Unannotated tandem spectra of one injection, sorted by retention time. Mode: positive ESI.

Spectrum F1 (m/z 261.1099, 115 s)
strong (>30%): 103.0575 109.0570 120.0795 122.1029 139.0787 143.1091 153.0888 154.0738 161.0982 164.0458 166.1325 176.0323 183.1069 207.0273 207.0959 207.1388 215.0810 225.1462 235.0504 243.2300 244.1104 249.0784

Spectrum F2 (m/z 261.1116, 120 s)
strong (>30%): 125.0596 143.1105 146.0444 149.0980 225.1524 261.1120
medium (5-30%): 77.0312 105.0711 111.0800 123.0801 125.0929 128.0628 136.0733 149.0551 153.0899 155.0826 155.1048 163.0747 164.1044 209.1197 242.1060 245.1420

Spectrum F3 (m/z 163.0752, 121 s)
strong (>30%): 105.0323 121.0640 125.9838 129.0907 144.9987 163.0778
medium (5-30%): 98.0723 102.9708 106.0371 106.8801 123.0824 127.0750 127.1109 131.0312 137.0979 147.0814 152.9635 153.1430
weak (<5%): 152.1287

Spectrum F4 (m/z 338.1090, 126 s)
strong (>30%): 338.1059
medium (5-30%): 74.9432 107.0527 109.0695 150.0908 163.0367 169.0559 179.0997 192.0552 196.0954 201.1153 209.0946 240.1244 248.1122 275.0412 278.1057 286.1622 290.1777 303.1363 323.1160 327.1375 329.1973

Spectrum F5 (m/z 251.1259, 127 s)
strong (>30%): 251.1280
medium (5-30%): 85.0493 117.0730 125.0576 125.0996 137.1002 147.0863 151.0861 153.0914 164.0765 165.1170 169.0999 188.0764 191.0620 200.0681 206.1245 215.0928 217.1536 234.1098 235.1239 249.1027 249.1246

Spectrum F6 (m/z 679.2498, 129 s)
strong (>30%): 337.1065 365.1369 366.1390
medium (5-30%): 132.1028 186.0668 202.1484 206.0703 233.0768 243.1432 255.0770 270.1087 296.1815 338.1057 339.1415 339.6516 365.0835 367.1459 367.2410 404.1013 435.0906 478.1585 511.1795

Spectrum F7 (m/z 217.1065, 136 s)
strong (>30%): 133.0986 141.0549 145.0681 180.1375 181.0857 183.1031 198.0544 199.0979 199.1370 200.1277 217.1039
medium (5-30%): 84.9576 99.0446 100.0885 123.0824 125.0625 138.0959 153.9830 155.1061 164.1147 200.1697 215.0228

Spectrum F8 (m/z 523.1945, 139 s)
strong (>30%): 337.1057
medium (5-30%): 119.0904 181.0468 189.1132 197.0400 200.1326 209.0800 235.0747 241.1510 244.1305 249.1526 266.1069 267.1567 281.1436 282.1344 296.1095 337.1736 338.1076 338.1529 339.1140 339.1743 347.1473

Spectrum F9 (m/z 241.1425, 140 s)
strong (>30%): 123.0805 167.1049 183.0984 205.1194 217.0795 241.1405
medium (5-30%): 93.0686 95.0834 101.0593 105.0343 107.0506 109.0985 129.0928 139.1100 163.1087 177.1284 179.1022 181.0831 189.0946 189.1323 207.0729 223.1433

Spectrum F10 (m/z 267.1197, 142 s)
strong (>30%): 99.0431 209.0755 209.1194 251.1765 267.1210
medium (5-30%): 96.0531 97.0649 100.0745 115.0364 116.0727 127.0928 148.0713 155.1047 156.0642 160.9946 163.0796 168.0775 187.1283 193.1197 232.1609 233.1173 249.1463

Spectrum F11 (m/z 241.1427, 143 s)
strong (>30%): 207.1369 241.1413
medium (5-30%): 91.0527 97.0649 99.0471 105.0295 111.0652 123.0790 123.1021 137.0964 161.0892 165.0887 167.1074 183.1045 195.1360 198.0793 220.1626 223.0566 223.0952 224.1696 225.1492 233.1555

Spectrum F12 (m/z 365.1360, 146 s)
strong (>30%): 365.1353
medium (5-30%): 101.0593 109.0632 171.1349 173.0908 173.1378 186.0911 195.0416 209.1577 216.1433 247.0985 249.0898 251.0923 276.1696 294.0913 303.1943 306.1643 319.2043 330.1281 345.1133 363.1794 363.2276

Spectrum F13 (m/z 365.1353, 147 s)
strong (>30%): 365.1382
medium (5-30%): 108.0753 143.1092 165.0863 167.0768 168.0712 183.1016 203.0567 209.0844 218.1148 253.0840 257.0811 257.1289 262.1125 264.0858 270.0957 278.0891 295.0845 309.1632 345.1801 348.2212 363.2841

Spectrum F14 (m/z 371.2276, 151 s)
strong (>30%): 83.0845 85.0877 89.0575 93.0667 125.0973 137.0978 160.0402 177.0782 177.1083 193.0603 199.0935 212.1351 224.1419 239.1538 263.2367 309.1176 327.2164 351.1849 351.2285 355.2308 369.1880 371.2236

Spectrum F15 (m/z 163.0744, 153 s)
strong (>30%): 105.0313 163.0765
medium (5-30%): 104.8674 106.0329 109.1027 110.1028 115.0429 122.1007 125.9837 127.0759 128.0515 131.0448 133.0664 135.0134 136.0802 139.9793 147.0452 147.0958
weak (<5%): 84.9649

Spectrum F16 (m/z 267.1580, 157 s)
strong (>30%): 175.0966 213.1117 221.1486 231.1263 249.1109 267.1564
medium (5-30%): 85.0474 99.0473 125.0588 135.0759 143.0964 147.0453 148.0739 157.0856 167.1070 173.0973 185.1160 203.0709 222.1629 232.1267 251.1309 254.1097

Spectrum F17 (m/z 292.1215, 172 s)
strong (>30%): 122.0269 136.0630 292.1232
medium (5-30%): 95.0843 99.0788 100.0745 109.0980 111.0464 141.0878 149.0211 167.0766 167.1229 171.1005 175.0789 181.0486 183.0550 194.1654 195.0926 203.0665 204.0775 229.0508 275.1491

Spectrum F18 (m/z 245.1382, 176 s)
strong (>30%): 245.1362
medium (5-30%): 81.0710 83.0518 97.1007 107.0841 108.0917 123.0403 125.0958 127.1156 135.0779 151.1127 167.0765 171.1244 179.1127 205.0924 209.1271 209.1478 211.1252 212.1329 215.0720 217.1351 227.1270

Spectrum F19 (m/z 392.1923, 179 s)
strong (>30%): 260.1530 392.1967
medium (5-30%): 111.0811 143.1068 160.0625 161.0554 172.0673 178.0842 182.0808 209.1011 212.1033 213.1352 233.0763 258.1786 261.1517 303.1253 312.1447 341.1883 372.2417 373.1176 374.2567 390.2392

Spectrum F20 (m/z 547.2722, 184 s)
strong (>30%): 285.1318 337.1028
medium (5-30%): 81.0675 146.0538 204.1401 221.1355 224.1447 233.0759 237.0906 265.1425 267.1569 273.7208 285.2978 286.1331 287.1415 307.1504 338.1034 409.1396 481.1988 530.2067 531.2895 545.2408

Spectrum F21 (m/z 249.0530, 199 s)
strong (>30%): 195.0502 213.1179 234.0885 249.0495
medium (5-30%): 92.0208 95.0487 148.0957 149.0682 160.9954 179.0067 184.0011 189.0506 189.1572 192.0855 196.0732 210.0818 215.1278 230.0701 230.1244 231.1085 231.1447 233.1437

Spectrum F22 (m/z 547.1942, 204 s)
strong (>30%): 337.1052
medium (5-30%): 181.0483 233.0785 307.1526 320.1569 325.0948 337.2011 338.1081 339.1750
weak (<5%): 109.1027 217.1030 221.0751 234.0858 249.1401 323.1444 338.1713 339.1108 339.1375 429.2061 491.2256 545.1541 545.2917

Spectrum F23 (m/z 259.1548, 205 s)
strong (>30%): 97.1012 137.0968 187.1343 205.1268 225.1486 241.1399 243.1586 259.1566
medium (5-30%): 89.0597 112.0731 120.0926 139.1109 143.1020 149.0624 160.0428 173.0935 173.1327 175.0473 176.1062 208.1202 237.0733 243.1308

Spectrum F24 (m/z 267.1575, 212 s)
strong (>30%): 267.1542
medium (5-30%): 91.0526 95.0834 109.1017 137.0954 139.1325 149.0963 149.1375 152.0795 165.1320 171.1453 175.1498 176.1403 178.1404 183.1020 191.1419 209.1593 219.0903 232.1609 258.7087 259.1262 265.1007

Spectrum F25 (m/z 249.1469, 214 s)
strong (>30%): 105.0302 108.0834 163.0619 206.1756 207.1214 227.0945 241.8583 249.1483
medium (5-30%): 123.0847 149.1084 169.1487 175.0866 178.1590 181.1189 190.1561 191.0095 194.0656 204.1768 210.1592 220.0829 223.1279 241.0737

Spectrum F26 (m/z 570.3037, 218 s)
strong (>30%): 133.0846 184.0735 570.3038
medium (5-30%): 102.0650 141.0903 144.0762 155.0702 156.0992 167.0700 177.1121 187.1231 195.1168 207.8089 243.1525 247.1291 309.1897 325.1666 361.1627 401.2152 567.3058 567.3623 568.3073

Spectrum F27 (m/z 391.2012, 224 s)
strong (>30%): 227.1292 245.1371 373.1895 389.2468
medium (5-30%): 97.0649 101.0573 107.0869 125.0959 137.0578 163.1112 166.0855 167.0714 189.0722 213.1081 217.1077 314.1811 355.2344 357.1824 371.1502 371.2011 374.1928 389.1941

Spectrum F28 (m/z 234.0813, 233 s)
strong (>30%): 234.0817
medium (5-30%): 93.0744 98.0112 98.9719 108.0525 113.0981 117.0600 125.0973 139.0715 142.1167 157.0990 167.1254 175.0420 182.0699 200.0285 209.8424 210.0988 211.1171 213.1060 216.1492 218.1146 225.0800

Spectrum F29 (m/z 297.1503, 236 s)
strong (>30%): 81.0694 129.0907 134.0727 140.1145 152.1459 165.1272 183.0709 189.1079 197.1518 217.0768 221.0545 223.0706 232.1068 236.9714 277.1122 279.1315 280.2314 281.1787 281.2238 295.1875 295.2265 297.1520

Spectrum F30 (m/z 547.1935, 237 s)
strong (>30%): 337.1048
medium (5-30%): 140.0677 233.0799 234.0836 235.1755 307.1512 338.1132 339.1101 363.1878 493.2764 527.2999 545.2851 545.3289
weak (<5%): 156.1067 159.0937 176.1099 193.0979 245.1425 279.1609 337.1570 493.2907 511.2695

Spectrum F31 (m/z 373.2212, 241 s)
strong (>30%): 123.0801 125.0967 155.1085 263.1642 371.2707 373.2228
medium (5-30%): 87.1037 96.0941 99.0421 99.0808 143.1067 149.0609 153.0878 162.8793 168.0751 178.1087 201.0927 245.1381 247.1580 271.1059 339.1754 355.2120

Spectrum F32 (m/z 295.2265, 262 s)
strong (>30%): 95.0877 107.0857 109.0624 111.0779 127.1124 135.0736 135.1152 165.1272 202.1315 217.0447 223.0748 236.1399 249.1435 250.2155 263.0854 275.2128 277.2166 278.2124 279.1277 279.1960 287.2023 295.2222

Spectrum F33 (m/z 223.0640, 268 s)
strong (>30%): 209.0104 223.0649
medium (5-30%): 81.0406 100.1143 105.0690 117.0106 122.1094 127.0682 146.0945 149.0939 153.0912 162.1367 179.1049 191.0049 191.9993 194.1682 206.0872 207.0328 207.0958 207.1354 208.0334 209.0413

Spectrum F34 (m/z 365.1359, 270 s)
strong (>30%): 363.1723 365.1360
medium (5-30%): 102.0690 109.1006 145.0848 149.0608 155.1097 164.0305 165.0734 192.1046 210.8313 229.1271 231.1656 235.2124 237.0813 239.1764 304.2371 305.2086 324.6648 325.6971 347.2214 363.2499

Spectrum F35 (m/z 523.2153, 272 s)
strong (>30%): 463.1988 523.2157
medium (5-30%): 117.0682 131.0837 143.0864 152.0480 201.1281 207.1019 223.1159 239.1308 283.1270 320.1468 343.1543 401.1541 403.1745 464.2005 469.2409 487.2530 487.2988 520.3157 521.2714 521.3062

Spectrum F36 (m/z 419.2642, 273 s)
strong (>30%): 93.0688 121.1035 125.0943 128.1485 137.0608 160.0782 189.1147 213.1158 215.1272 219.1408 231.1242 233.0801 246.1834 251.1441 340.8693 383.2458 387.2409 401.2579 402.2625 403.2698 417.1897 417.2376

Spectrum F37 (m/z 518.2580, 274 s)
strong (>30%): 201.1262 261.1451 321.1708 381.2015 441.2144 442.2090 516.3434
medium (5-30%): 99.0439 119.0841 137.0578 157.1317 159.1180 171.1029 193.0787 210.1280 234.0918 245.1364 261.1090 337.6802 365.1492 501.3165 516.2780

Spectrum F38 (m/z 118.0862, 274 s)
strong (>30%): 118.0868
medium (5-30%): 112.9863

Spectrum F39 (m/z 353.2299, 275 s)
strong (>30%): 351.2142 353.2297
medium (5-30%): 123.0802 124.0768 167.1102 171.1378 179.1426 192.0938 193.1235 209.1493 221.0664 225.0774 233.1467 251.1053 261.0388 266.0989 279.1112 312.2116 327.6628 337.2407 338.2282 351.1890

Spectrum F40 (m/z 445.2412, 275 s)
strong (>30%): 97.0989 125.0961 132.1031 149.0588 158.1149 227.1266 233.0778 234.0814 239.1289 427.2343 429.2578
medium (5-30%): 105.0708 150.0632 193.0814 209.1148 247.1227 259.1530 261.1259 293.0988 351.1448 409.2664 428.2361

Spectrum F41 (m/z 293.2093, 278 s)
strong (>30%): 99.0769 109.1027 111.0800 130.1204 151.1168 159.1163 160.0856 166.0762 167.1513 175.0948 183.0814 193.0979 199.0627 211.0747 239.2842 263.1040 265.1528 275.1591 275.2013 275.2203 277.1761 277.2137

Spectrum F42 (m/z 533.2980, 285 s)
strong (>30%): 125.0597 125.0943 143.1063 155.0729 192.0967 201.0930 232.0706 250.2305 265.1434 283.1624 337.1118 369.2219 373.1827 387.2340 419.2050 463.2849 497.3082 515.2809 519.2882 519.3228 530.3623 531.2787

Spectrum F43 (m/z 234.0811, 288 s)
strong (>30%): 234.0834
medium (5-30%): 85.0987 135.1081 157.0916 171.1349 176.0877 177.0941 180.0025 188.0923 193.1254 208.1126 209.0456 209.1951 215.1276 219.9386 220.0211
weak (<5%): 217.1909

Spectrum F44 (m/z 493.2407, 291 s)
strong (>30%): 493.2406
medium (5-30%): 155.0676 163.0746 167.0715 201.1236 207.1015 245.1962 248.1277 249.1094 251.1270 266.2121 287.1514 316.1115 333.1992 334.7055 338.6849 388.1579 455.3276 457.2742 474.2953 490.2773 491.2621

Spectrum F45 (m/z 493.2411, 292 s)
strong (>30%): 269.1357 493.2403
medium (5-30%): 99.0809 129.0524 153.0937 155.1049 175.0712 191.1080 207.0417 245.1125 287.1080 299.2617 303.1928 333.2456 365.2022 375.2112 379.1992 437.1789 457.2928 476.8687 477.2986 491.2695

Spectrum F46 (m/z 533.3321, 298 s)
strong (>30%): 157.0855 175.1121 184.0729 217.1454 227.1366 245.1434 258.2136 261.1092 311.1426 345.2259 355.2077 369.2234 373.2230 374.2271 387.2360 388.2398 497.3068 515.3201 517.3224 530.3270 531.2539 533.3331

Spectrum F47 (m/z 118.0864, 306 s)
strong (>30%): 118.0875
medium (5-30%): 89.0646 106.9172

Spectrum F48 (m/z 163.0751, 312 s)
strong (>30%): 84.9595 105.0330 135.0436 161.1463 163.0770
medium (5-30%): 102.0972 106.0331 143.8355
weak (<5%): 123.1398

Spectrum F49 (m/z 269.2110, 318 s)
strong (>30%): 93.0698 113.0593 115.0388 121.0899 137.0585 137.0946 139.1093 149.0553 173.1356 204.1006 211.2128 223.2085 224.2105 226.1315 235.1666 236.0850 246.0409 246.1282 250.2227 251.2072 267.1507 269.2114

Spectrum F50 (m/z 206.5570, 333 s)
strong (>30%): 105.0326 179.0279 195.0502
medium (5-30%): 105.0711 121.0640 160.9873 165.1162 178.1089 178.9996 189.1927 192.7749 196.1233 197.0138 198.0152 199.9837 204.0550
weak (<5%): 141.0525 173.1433

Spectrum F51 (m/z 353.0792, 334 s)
strong (>30%): 89.0570 95.0641 98.0979 146.0610 148.1126 159.1288 161.0957 162.1394 188.0870 188.1088 189.1107 191.1554 193.1448 217.2233 251.1083 258.1083 296.1953 301.2130 302.1917 314.2202 351.2126 353.0767

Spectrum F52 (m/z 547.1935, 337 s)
strong (>30%): 337.1049 338.1064
medium (5-30%): 164.0816 172.1076 175.1106 217.1442 233.0792 339.1127 339.1843 341.2545 359.2657 386.2924 495.2832 511.3350 513.3342 520.2939 528.3348 531.3229 544.3636 545.3069
weak (<5%): 117.0924 133.1025

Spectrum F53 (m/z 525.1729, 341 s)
strong (>30%): 525.1780
medium (5-30%): 87.0462 97.0670 137.1328 143.1006 149.0576 157.0771 179.1077 201.1210 217.1250 261.1125 291.1572 305.1008 337.2718 338.2767 385.2720 386.2792 491.3008 515.3091 522.2906 523.2526 523.2935

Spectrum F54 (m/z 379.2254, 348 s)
strong (>30%): 175.0158 379.2243
medium (5-30%): 176.0185 193.0259 249.0899 305.1524 323.1596 323.1905
weak (<5%): 95.0854 97.0650 134.0956 145.9240 163.0620 181.1298 203.1472 226.1640 250.0895 263.0754 306.1552 324.1626 367.2065 376.0121

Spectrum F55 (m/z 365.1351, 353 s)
strong (>30%): 365.1369
medium (5-30%): 97.0788 98.9780 121.1056 133.1009 145.0983 163.0748 177.1498 193.1366 209.1148 234.1250 274.2178 277.2115 278.1190 280.2647 307.0890 328.2502 330.2260 347.2252 349.2806 363.2141 363.2439

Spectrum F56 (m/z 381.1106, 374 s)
strong (>30%): 133.0986 135.1165 137.0561 145.1161 157.1093 161.0883 175.0186 181.1246 209.1149 209.1781 213.1615 231.1690 235.1787 244.2139 322.2332 341.3427 355.2350 362.3172 363.2296 363.3132 364.3090 381.1103

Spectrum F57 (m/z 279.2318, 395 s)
strong (>30%): 83.0863 84.9521 95.0893 97.1014 107.0864 109.1050 118.0753 121.0974 125.0599 131.0858 135.1119 139.0754 147.1206 167.1413 179.0810 180.1227 206.1001 233.2249 234.2326 243.2021 261.1896 279.2348

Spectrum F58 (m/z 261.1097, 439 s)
strong (>30%): 261.1096
medium (5-30%): 143.1069 161.1035 181.1622 183.0265 191.1034 203.0173 203.1986 209.1639 215.1484 218.1210 225.1551 227.1669 244.2327 259.2212
weak (<5%): 91.0775

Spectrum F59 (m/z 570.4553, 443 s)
strong (>30%): 117.0900 177.1110 233.1722 553.4279 570.4553
medium (5-30%): 89.0612 113.1299 117.1096 121.0793 133.0849 134.0888 163.1154 175.1339 183.2119 187.1558 277.2095 328.7538 367.2753 383.2960 384.2946 554.4265 568.4369

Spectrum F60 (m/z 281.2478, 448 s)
strong (>30%): 83.0845 95.0826 96.0922 97.1005 105.0739 109.0612 111.1046 121.1055 123.0845 125.1303 127.0750 133.1100 135.1140 137.1324 146.0538 157.1279 165.1309 172.1351 189.1637 245.2280 263.2356 281.2511

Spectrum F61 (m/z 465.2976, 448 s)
strong (>30%): 339.2896
medium (5-30%): 86.0955 97.0972 101.0674 109.0991 155.0090 163.1398 183.0411 205.0269 213.2281 239.1503 313.2775 340.2939 413.3522 427.3446 429.2905 431.3465 446.3372 447.3349 449.2872 449.3785 463.3168

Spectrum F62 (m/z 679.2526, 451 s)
strong (>30%): 337.1039 365.1364
medium (5-30%): 133.0828 146.0901 157.1169 181.0580 190.1320 199.1276 203.1137 209.1122 259.0901 277.1556 338.1086 363.1240 365.2401 366.1396 478.4160 483.3416 509.3754 577.1821 677.4364 677.4527

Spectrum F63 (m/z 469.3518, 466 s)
strong (>30%): 469.3534
medium (5-30%): 109.0986 111.0801 123.1191 127.1106 139.0755 149.1354 157.0864 175.0941 175.1475 189.1135 213.1135 217.1918 240.2354 241.2440 357.2431 411.3214 423.3214 425.3396 449.3579 451.3629 453.3363

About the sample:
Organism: Homo sapiens
Instrument: maXis
Preparation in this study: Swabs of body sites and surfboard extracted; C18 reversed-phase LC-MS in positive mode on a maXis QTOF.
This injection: material: skin swab: Mouth; method: C18 reversed phase, positive mode, maXis
Title: Surferbiome Ireland
